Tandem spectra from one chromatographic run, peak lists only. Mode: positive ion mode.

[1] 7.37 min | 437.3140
85.1014:0.05
89.0616:0.26
91.0761:0.05
93.0716:0.06
98.9846:0.19
133.0875:0.13
177.1122:0.06
199.1704:0.07
239.2379:0.06
242.2067:0.05
267.1817:0.04
283.2639:1.00
284.2668:0.12
366.2758:0.06
377.2627:0.13
396.2229:0.05
434.2785:0.05
434.7767:0.05
435.2744:0.05

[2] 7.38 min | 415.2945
89.0597:0.47
93.0682:0.06
95.0838:0.13
109.1054:0.09
119.0847:0.08
125.1361:0.06
133.0866:0.30
137.1296:0.06
150.0583:0.06
155.1002:0.07
164.1042:0.07
177.1157:0.12
178.1171:0.07
190.0536:0.08
221.1335:0.14
227.0671:0.06
235.2446:0.09
237.1292:0.06
239.2448:0.09
244.0543:0.08
283.1695:0.06
283.2635:1.00
284.2747:0.18
295.2637:0.09
309.2047:0.06
366.2999:0.09
368.3081:0.06
412.7664:0.06

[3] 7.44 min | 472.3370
83.0843:0.10
87.0428:0.08
89.0591:0.18
109.1002:0.17
133.0812:0.15
133.1725:0.13
135.1154:0.08
146.0950:0.18
149.1340:0.11
155.0968:0.11
170.0331:0.08
175.0953:0.10
177.1122:0.11
179.1021:0.08
205.0941:0.10
213.0524:0.09
240.0745:0.08
267.1680:0.10
274.2133:0.08
283.2630:0.19
303.1264:0.07
309.1874:0.07
309.2811:0.79
310.2845:0.31
322.2199:0.08
469.2505:0.08
469.3152:1.00
470.3097:0.67

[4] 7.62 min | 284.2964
81.0687:0.09
95.0816:0.07
109.0989:0.07
111.1171:0.06
121.1015:0.05
131.0782:0.05
141.1179:0.08
158.9119:0.13
163.1506:0.09
209.1876:0.06
236.8702:0.04
242.2850:0.15
265.2509:0.09
282.2764:0.08
284.2941:1.00

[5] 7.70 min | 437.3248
98.9845:0.40
100.9871:0.02
116.9903:0.06
135.1223:0.03
150.1312:0.02
175.1559:0.03
228.0601:0.02
244.0383:0.02
248.2472:0.04
258.1902:0.04
322.2634:0.02
375.3306:0.02
377.2621:0.02
381.2955:0.02
408.4022:0.02
434.3861:0.02
437.3225:1.00

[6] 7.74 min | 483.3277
86.0600:0.06
87.0464:0.09
117.0904:0.07
169.1149:0.04
187.1479:0.04
189.1327:0.04
238.0642:0.05
243.1872:0.04
276.1260:0.04
279.2555:0.04
324.2170:0.05
361.3300:0.04
381.0062:0.06
467.2777:0.04
481.2587:0.13
481.3493:0.93
481.4244:0.04
483.3250:1.00

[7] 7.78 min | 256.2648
84.0825:0.11
115.9655:0.05
238.2464:0.04
239.2615:0.04
254.2876:0.03
256.2626:1.00

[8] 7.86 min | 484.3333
89.0588:0.10
95.0851:0.04
99.1158:0.04
133.0879:0.05
188.1022:0.05
267.2672:0.05
311.2492:0.06
311.2946:1.00
312.2968:0.19

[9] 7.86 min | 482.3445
85.1006:0.04
87.0401:0.04
103.0403:0.06
133.0856:0.07
144.0747:0.05
177.1044:0.04
214.1631:0.04
267.2666:0.06
268.2646:0.05
311.2933:1.00
312.2970:0.24
463.4030:0.05

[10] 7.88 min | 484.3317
81.0709:0.04
89.0588:0.05
267.2694:0.06
311.2945:1.00
312.2979:0.20
351.2072:0.05
421.2436:0.07
481.3525:0.06

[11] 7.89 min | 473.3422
89.0595:0.20
117.0935:0.04
133.0866:0.23
177.1111:0.08
311.2954:1.00
312.2961:0.16
471.3290:0.05

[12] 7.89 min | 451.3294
81.0697:0.05
85.1005:0.05
89.0584:0.45
95.0836:0.09
98.9852:0.17
109.1012:0.08
111.0731:0.06
113.1345:0.06
117.0956:0.05
123.1112:0.05
133.0846:0.28
134.0912:0.11
161.1266:0.06
177.1137:0.16
183.1752:0.15
199.1740:0.05
221.1342:0.09
249.2625:0.05
267.2739:0.07
268.2379:0.06
277.0757:0.05
286.0218:0.05
309.1931:0.06
310.3075:0.05
311.2938:1.00
312.2916:0.32
322.2750:0.08
441.2946:0.06

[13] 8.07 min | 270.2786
85.0996:0.04
111.1103:0.05
165.1619:0.03
180.9723:0.04
186.1858:0.04
240.9589:0.04
260.9919:0.06
270.2772:1.00

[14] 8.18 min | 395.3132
91.0205:0.07
111.0753:0.08
112.1121:0.08
115.0737:0.05
133.0928:0.10
142.0766:0.09
166.0521:0.05
173.0005:0.06
183.1169:0.06
198.1356:0.07
217.1950:0.08
231.1345:0.07
271.1001:0.06
350.9216:0.06
350.9612:0.08
354.8039:0.06
380.3026:0.05
393.2057:0.05
393.3076:0.11
395.3077:1.00

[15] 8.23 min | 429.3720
97.0985:0.08
117.0890:0.10
137.1156:0.07
147.0825:0.08
149.0985:0.21
149.1296:0.08
159.1032:0.06
160.0867:0.08
163.1273:0.08
165.0900:0.55
166.0941:0.13
175.1141:0.16
176.0795:0.07
177.0902:0.11
191.1012:0.16
196.0996:0.09
205.1168:0.11
259.2466:0.09
261.1769:0.06
289.2165:0.14
291.0762:0.06
315.2441:0.08
345.2700:0.11
393.3419:0.07
411.2950:0.09
411.3568:0.29
427.3031:0.25
429.3773:1.00

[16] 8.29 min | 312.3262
83.0823:0.04
97.1028:0.05
127.9642:0.03
148.1189:0.04
163.1477:0.06
176.0825:0.04
214.8347:0.05
277.2159:0.03
283.2652:0.03
293.1381:0.03
308.1717:0.04
310.3120:0.03
312.3240:1.00

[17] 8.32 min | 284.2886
81.0710:1.00
135.1167:0.93
266.2922:0.77

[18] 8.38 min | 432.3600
83.0497:0.05
98.9839:0.83
116.9928:0.13
141.9957:0.06
151.0958:0.05
163.0783:0.06
163.1105:0.08
164.0845:0.22
179.0760:0.07
180.9805:0.08
189.0906:0.13
190.0968:0.08
191.1078:1.00
192.1098:0.08
203.1070:0.06
206.1244:0.06
213.0067:0.09
236.1585:0.06
267.1646:0.08
311.2843:0.04
373.3958:0.04
399.3234:0.07
412.3570:0.06
414.3509:0.13
432.3611:0.65

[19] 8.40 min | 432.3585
97.1022:0.05
98.9845:0.75
109.0998:0.05
116.9928:0.06
151.0767:0.13
152.0808:0.04
153.0577:0.04
153.0860:0.06
163.1417:0.03
164.0830:0.15
165.0897:0.04
189.0915:0.21
190.0927:0.13
191.1061:0.85
192.1084:0.20
194.9977:0.04
265.1568:0.03
267.1712:0.05
268.0894:0.04
413.3544:0.04
414.3440:0.09
415.3580:0.05
432.3602:1.00

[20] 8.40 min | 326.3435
117.0652:0.03
165.0993:0.04
184.2000:0.03
200.9675:0.03
252.9977:0.03
256.2642:0.02
271.1965:0.03
282.1376:0.02
284.2950:0.23
285.2496:0.02
285.2977:0.03
286.2883:0.02
306.3019:0.03
324.2063:0.03
324.3366:0.08
326.3423:1.00

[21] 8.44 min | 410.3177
91.0518:0.04
95.0871:0.06
119.0872:0.05
121.1043:0.06
128.0382:0.07
150.0658:0.09
151.0759:0.28
163.1538:0.06
165.0877:0.05
171.1360:0.06
173.0997:0.05
177.0891:0.04
177.1618:0.06
189.0931:0.09
189.1671:0.05
191.1054:0.08
191.1801:0.05
199.1698:0.06
203.1783:0.06
215.1075:0.05
216.1640:0.05
218.1234:0.04
259.2516:0.06
273.1805:0.07
274.1916:0.06
393.3551:0.05
408.3383:0.11
410.3159:1.00

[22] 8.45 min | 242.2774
85.1022:1.00
160.0947:0.32
223.1427:0.32

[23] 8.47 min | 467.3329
109.0991:0.06
133.0850:0.09
163.1568:0.07
167.1752:0.07
170.2032:0.08
173.1325:0.08
177.1162:0.07
204.1389:0.07
208.0571:0.08
223.0595:0.06
225.0693:0.09
227.2001:0.30
232.1452:0.08
239.1533:0.08
242.2752:0.06
247.2345:0.06
250.2494:0.13
268.2735:0.07
270.2169:0.07
272.2435:0.08
341.2748:0.07
422.3609:0.06
447.3871:0.10
448.4107:0.12
450.4221:0.07
464.4674:0.08
465.3627:0.07
467.3381:1.00

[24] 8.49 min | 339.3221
81.0697:0.52
93.0741:0.93
114.0910:0.48
129.0683:0.63
135.1171:1.00
143.0833:0.87
143.1192:0.63
157.1079:0.59
173.1328:0.96
218.8615:0.41
227.2206:0.46
235.1154:0.65
268.2611:0.54
272.8817:0.70
292.1748:0.70
296.3015:0.54
321.3088:0.41
322.3159:0.59
336.3194:0.43
337.1647:0.35

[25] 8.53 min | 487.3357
81.0718:0.08
85.1034:0.11
118.0951:0.07
170.0431:0.06
175.1369:0.11
185.1564:0.07
225.0999:0.06
227.1990:0.06
255.2318:0.06
263.0830:0.43
278.3063:0.07
280.8535:0.08
313.2682:0.06
319.1457:0.36
320.1474:0.06
337.3023:0.09
339.3241:0.13
375.1696:0.06
375.2153:0.66
376.2114:0.10
429.3713:0.06
431.0084:0.11
431.2676:0.32
443.2502:0.08
484.3518:0.10
485.3535:0.06
485.3859:0.11
487.3301:1.00

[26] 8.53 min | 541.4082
82.0680:0.06
87.0431:0.26
117.0900:0.04
119.1059:0.05
125.0952:0.05
166.0898:0.05
174.0682:0.05
174.1420:0.05
177.1129:0.04
177.1634:0.05
199.1417:0.08
207.1723:0.06
264.2667:0.07
267.2733:0.05
269.2762:0.05
271.2175:0.04
280.2683:0.09
281.3014:0.05
282.2889:0.09
285.2811:0.06
301.2919:0.07
311.3004:0.04
312.2995:0.11
369.3611:0.06
538.5805:0.04
539.3259:0.04
539.4263:0.07
541.4068:1.00

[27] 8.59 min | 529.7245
84.0925:0.10
87.0429:0.09
96.0842:0.06
99.0809:0.12
108.0858:0.05
117.0903:1.00
118.1020:0.09
119.0874:0.10
135.1119:0.07
141.0922:0.05
146.1170:0.20
151.1104:0.06
157.1169:0.05
175.1322:0.45
183.1228:0.05
193.1252:0.07
227.2055:0.06
233.1765:0.41
236.2328:0.16
291.2223:0.11
349.2767:0.06
408.3666:0.06
465.3447:0.11
508.4605:0.06
509.2841:0.06
511.3575:0.08
515.4613:0.07
527.3978:0.16

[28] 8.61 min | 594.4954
87.0424:0.05
115.1098:0.06
117.0559:0.06
117.0901:0.13
175.1308:0.05
227.1973:0.05
310.3093:0.17
311.2946:0.09
311.3258:0.06
339.3263:1.00
340.3266:0.22
577.4701:0.09
578.4785:0.06
594.4957:0.19

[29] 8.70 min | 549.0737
87.0427:0.12
91.0773:0.05
108.0858:0.05
117.0911:1.00
118.0934:0.06
133.0880:0.10
135.1078:0.06
137.1062:0.11
146.1099:0.09
157.1161:0.10
159.0828:0.07
166.1254:0.05
169.1935:0.05
175.1361:0.60
176.1415:0.10
227.2059:0.07
233.1769:0.32
251.0464:0.05
266.2499:0.19
282.2849:0.05
291.2195:0.07
306.2782:0.06
311.2970:0.06
350.9703:0.06
375.3689:0.06
407.3033:0.06
409.3125:0.05
494.0059:0.07

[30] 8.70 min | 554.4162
81.0342:0.26
81.0725:0.15
89.0601:0.18
101.0606:0.14
111.1151:0.13
116.9944:0.15
117.0938:0.48
139.0736:0.12
151.1207:0.16
175.0966:0.16
175.1342:0.47
186.1266:0.15
204.1511:0.16
215.1470:0.18
227.2019:0.24
228.2112:0.29
233.1767:0.26
233.2294:0.13
282.2791:0.14
297.2560:0.14
314.2791:0.22
349.2550:0.19
364.2021:0.14
371.2312:0.17
498.3624:0.12
551.5308:0.15
551.8212:0.12
554.4131:1.00

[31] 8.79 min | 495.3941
89.0610:0.05
98.9846:1.00
116.9967:0.05
124.0466:0.06
133.0843:0.12
147.1168:0.06
155.0113:0.06
179.0969:0.05
196.1154:0.09
235.1996:0.08
255.2326:0.06
261.2449:0.05
267.1680:0.13
268.1762:0.17
309.8041:0.05
366.2817:0.07
368.2805:0.08
376.3559:0.07
435.3572:0.20
436.2550:0.05
436.3692:0.16
447.3955:0.04
451.3734:0.07
457.3395:0.16
468.5440:0.05
476.3774:0.10
493.5456:0.19

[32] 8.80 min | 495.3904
85.1029:0.06
98.9841:1.00
109.0976:0.06
116.9941:0.06
157.1233:0.05
214.0785:0.05
221.1375:0.05
267.1716:0.23
288.0716:0.05
301.1747:0.04
325.0997:0.06
348.2311:0.04
415.3276:0.06
417.1719:0.04
422.3296:0.05
435.3581:0.18
436.3618:0.05
439.1200:0.05
447.2121:0.06
457.3294:0.12
458.3418:0.05
467.3432:0.05
475.4631:0.05
493.4929:0.06

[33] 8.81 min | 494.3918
83.0866:0.04
98.9843:1.00
99.1176:0.06
115.0701:0.06
116.9968:0.21
117.0905:0.06
165.0916:0.06
255.2279:0.05
267.1721:0.22
283.1796:0.07
283.2628:0.07
301.1564:0.05
310.2570:0.05
327.2000:0.06
366.1601:0.06
435.2664:0.06
435.2947:0.06
435.3616:0.55
436.3087:0.04
436.3769:0.13
447.2464:0.05

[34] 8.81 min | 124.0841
83.0601:0.05
84.0515:0.04
124.0874:1.00

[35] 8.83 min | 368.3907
85.1002:0.10
149.0615:0.05
162.0617:0.05
184.1829:0.06
190.9975:0.04
201.2120:0.07
253.0839:0.04
256.2640:0.09
284.2996:0.13
285.0018:0.06
312.9487:0.05
324.4010:0.08
327.2067:0.11
350.3358:0.07
355.0699:0.09
368.3881:1.00

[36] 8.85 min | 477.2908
98.9836:1.00
267.1703:0.15
435.3604:0.13
436.3672:0.04

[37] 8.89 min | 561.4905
117.0925:0.14
124.0858:0.34
130.0607:0.08
137.1026:0.09
159.1060:0.08
161.1371:0.16
221.1797:0.07
222.1886:0.08
243.2008:0.09
273.1694:0.08
281.2887:0.09
282.2776:1.00
283.2787:0.20
299.3011:0.18
304.2454:0.11
309.3283:0.14
310.3102:0.69
311.2910:0.10
315.2905:0.08
327.3365:0.16
341.3659:0.08
459.2921:0.08
476.4759:0.08
504.4757:0.08
541.4728:0.11
558.4591:0.11
559.3849:0.38
559.4763:0.26

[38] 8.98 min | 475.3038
98.9841:1.00
116.9941:0.10
251.0453:0.05
267.1724:0.12
307.1106:0.05
363.1667:0.08
419.2254:0.07
435.3568:0.11
436.3557:0.05

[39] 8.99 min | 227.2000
85.0986:0.08
95.0836:0.09
114.0510:0.15
175.1409:0.06
227.1979:1.00

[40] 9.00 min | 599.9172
88.0478:0.57
99.0827:0.18
100.0727:0.22
102.0742:0.28
104.0695:0.20
117.0917:0.29
133.0665:0.21
133.0850:0.20
161.1165:0.22
167.1323:0.25
175.1161:0.18
199.0027:0.31
200.9120:0.19
203.1278:0.24
227.1983:0.68
244.1676:0.20
255.2321:1.00
256.2326:0.23
301.2178:0.19
352.8006:0.18
359.2061:0.22
539.1787:0.24
592.9177:0.22
596.3569:0.18
596.4778:0.21
597.4099:0.22
597.4468:0.30
599.9108:0.29

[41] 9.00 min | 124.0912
123.0908:0.14
123.8086:0.04
124.0857:1.00

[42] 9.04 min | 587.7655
103.0758:0.12
117.0924:1.00
154.1218:0.21
175.1331:0.59
176.1366:0.20
197.8276:0.16
227.1941:0.11
231.1632:0.12
233.1752:0.17
279.2377:0.13
299.3071:0.12
308.2942:0.11
311.2900:0.16
333.3672:0.12
354.3232:0.12
363.0547:0.11
416.7051:0.12
453.3513:0.12
475.1908:0.25
476.1997:0.11
487.8444:0.12
531.2579:0.20
558.0201:0.18
566.5407:0.15
584.5504:0.13
585.3963:0.24
585.4633:0.18
586.0341:0.25

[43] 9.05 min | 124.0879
83.0609:0.14
96.0624:0.04
96.0814:0.04
124.0869:1.00

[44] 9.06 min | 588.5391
90.0467:0.11
96.0881:0.13
98.0595:0.12
101.0576:0.13
108.0908:0.15
117.0905:1.00
124.0100:0.12
133.1027:0.11
146.1121:0.23
166.1242:0.13
175.1330:0.49
178.1110:0.13
233.1713:0.35
247.1561:0.12
283.2676:0.12
291.2112:0.19
297.1220:0.17
308.3056:0.41
311.2974:0.14
326.3035:0.27
475.1784:0.15
557.9786:0.14
570.5225:0.20
585.3930:0.19
585.4167:0.20
586.0514:0.15
586.4033:0.14
588.5423:0.68

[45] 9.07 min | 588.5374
108.0867:0.10
117.0908:1.00
118.0895:0.16
146.1132:0.31
154.1260:0.13
157.1208:0.13
175.1342:0.84
176.1230:0.12
193.1376:0.17
213.2474:0.16
233.1746:0.57
286.1983:0.11
290.1779:0.15
290.2835:0.17
305.1589:0.09
308.2936:0.22
310.3149:0.14
322.2730:0.16
334.2412:0.15
367.2741:0.12
385.2213:0.11
394.4003:0.10
435.3555:0.09
585.4020:0.21
586.0366:0.13
586.4103:0.22
586.4788:0.15
586.7177:0.09

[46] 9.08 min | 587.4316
87.0451:0.17
102.1004:0.14
108.0837:0.20
117.0902:0.85
137.1073:0.19
146.1098:0.12
149.1341:0.11
152.1141:0.10
166.1388:0.16
175.1320:1.00
177.1415:0.11
204.1543:0.13
227.2065:0.10
233.1776:0.58
234.9313:0.10
264.1638:0.10
275.1729:0.10
281.2607:0.12
291.2190:0.23
308.1141:0.11
309.2291:0.17
322.2728:0.22
349.2616:0.13
558.0049:0.16
569.4137:0.11
584.5746:0.19
585.4177:0.34
585.9003:0.11

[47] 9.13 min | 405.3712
97.1070:0.09
124.0463:0.05
127.1415:0.07
133.0855:0.06
137.0589:0.06
138.0640:0.05
139.0685:0.06
143.1011:0.06
191.1059:0.07
207.1408:0.06
227.1970:0.05
228.2044:0.04
333.3215:0.07
345.8660:0.05
366.8655:0.04
379.2907:0.05
403.3585:0.18
405.3747:1.00

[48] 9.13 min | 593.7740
81.0318:0.13
87.0429:0.15
99.0774:0.11
117.0909:1.00
137.1047:0.13
157.0996:0.07
166.1268:0.11
175.1325:0.42
182.9949:0.07
186.1236:0.26
187.1148:0.07
215.1419:0.19
231.1768:0.08
233.1715:0.31
244.1643:0.18
255.1705:0.10
262.1950:0.08
271.2111:0.07
282.2030:0.07
291.1998:0.09
310.3052:0.20
311.2876:0.34
317.8919:0.07
389.2499:0.07
456.3247:0.07
487.3176:0.08
505.3385:0.09
591.3536:0.08

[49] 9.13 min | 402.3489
82.0405:0.10
85.1009:0.16
120.0533:0.06
121.0725:0.14
128.0738:0.10
131.0849:0.07
132.0895:0.09
137.0589:0.07
138.0675:0.27
139.0664:0.09
141.1609:0.09
147.0849:0.09
149.0217:0.05
149.0566:0.08
150.0645:0.08
159.0856:0.11
162.0688:0.10
177.0897:0.38
178.0911:0.22
192.1157:0.06
195.1212:0.08
315.2296:0.07
372.2362:0.06
400.2144:0.16
400.2457:0.07
402.3465:1.00

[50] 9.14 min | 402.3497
84.0479:0.04
111.0433:0.03
121.0679:0.02
122.0715:0.03
124.0512:0.06
125.1336:0.03
134.0734:0.02
136.0540:0.14
137.0594:0.24
138.0690:0.14
139.0661:0.03
147.0462:0.03
149.0571:0.02
151.0753:0.04
163.0761:0.07
177.0908:0.12
191.1057:0.07
205.1224:0.02
227.2054:0.02
259.2231:0.03
262.1877:0.03
276.8615:0.02
359.2898:0.02
373.2835:0.02
377.3146:0.03
399.2358:0.04
400.2828:0.03
402.3502:1.00

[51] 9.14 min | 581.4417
89.0555:0.03
111.1131:0.05
115.0760:0.03
128.0804:0.04
132.1065:0.03
143.1098:0.03
181.1594:0.03
239.1435:0.04
241.2121:0.04
253.2385:0.03
263.2375:0.06
264.2683:0.06
278.2138:0.04
283.2860:0.03
284.2708:0.03
291.2239:0.03
327.1770:0.04
367.3593:0.08
411.2767:0.03
421.9487:0.03
558.0244:0.03
561.4823:0.07
562.5211:0.06
564.5577:0.06
578.5186:0.07
578.6721:0.04
579.5400:0.06
581.4403:1.00

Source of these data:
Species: Homo sapiens
Acquired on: maXis impact HD
Extract: 90% ethanol-water
Material: stool (fecal swab)
Method: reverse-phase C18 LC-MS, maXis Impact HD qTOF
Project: American Gut Phase 1 - Metabolomics
Accession: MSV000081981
